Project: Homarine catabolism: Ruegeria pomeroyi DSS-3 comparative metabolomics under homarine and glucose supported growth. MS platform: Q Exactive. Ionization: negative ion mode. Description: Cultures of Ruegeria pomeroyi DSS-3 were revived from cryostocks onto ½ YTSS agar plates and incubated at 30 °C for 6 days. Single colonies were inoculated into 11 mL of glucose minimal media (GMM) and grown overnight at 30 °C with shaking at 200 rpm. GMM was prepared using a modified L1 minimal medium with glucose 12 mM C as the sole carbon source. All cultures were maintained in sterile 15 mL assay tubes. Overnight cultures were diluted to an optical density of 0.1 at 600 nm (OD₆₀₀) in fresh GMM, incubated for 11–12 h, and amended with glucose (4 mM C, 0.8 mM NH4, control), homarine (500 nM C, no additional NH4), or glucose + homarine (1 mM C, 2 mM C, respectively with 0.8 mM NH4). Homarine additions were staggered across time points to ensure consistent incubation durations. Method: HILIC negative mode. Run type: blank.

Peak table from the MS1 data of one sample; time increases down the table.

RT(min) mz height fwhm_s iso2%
23.85 200.067 4.9e4 8 -
23.86 172.970 1.1e5 36 -
23.86 157.011 7.1e4 7 -
23.86 64.018 7.1e4 7 -
23.86 123.066 6.8e4 10 -
23.86 243.100 5.2e4 7 -
23.88 135.067 1.2e5 96 -
23.88 244.084 1.2e5 21 -
23.88 164.057 8.9e4 28 -
23.88 169.051 8.2e4 51 -
23.88 121.014 6.5e4 14 -
23.88 245.079 6.5e4 12 -
23.89 161.082 1.1e5 82 -
23.89 156.056 1.0e5 35 -
23.89 181.036 8.1e4 9 -
23.91 142.050 9.0e4 9 -
23.91 226.814 8.0e4 61 -
23.91 139.070 5.4e4 9 -
23.92 116.024 3.6e5 13 -
23.92 142.040 1.1e5 42 -
23.92 117.029 8.9e4 17 -
23.92 111.038 6.9e4 19 -
23.92 163.025 6.2e4 13 -
23.92 202.062 5.9e4 8 -
23.92 204.077 5.5e4 7 -
23.92 73.039 5.5e4 9 -
23.94 112.014 2.2e5 40 -
23.94 61.017 1.1e5 4 -
23.94 120.027 8.1e4 30 -
23.94 230.105 6.9e4 16 -
23.94 107.011 6.3e4 13 -
23.94 158.071 6.0e4 15 -
23.94 80.000 5.6e4 4 -
23.96 214.081 1.4e5 17 -
23.97 251.079 5.8e4 4 -
23.99 121.028 1.2e5 11 -
23.99 156.056 1.1e5 17 -
23.99 84.989 9.0e4 29 -
23.99 211.062 6.2e4 7 -
23.99 146.046 6.0e4 7 -
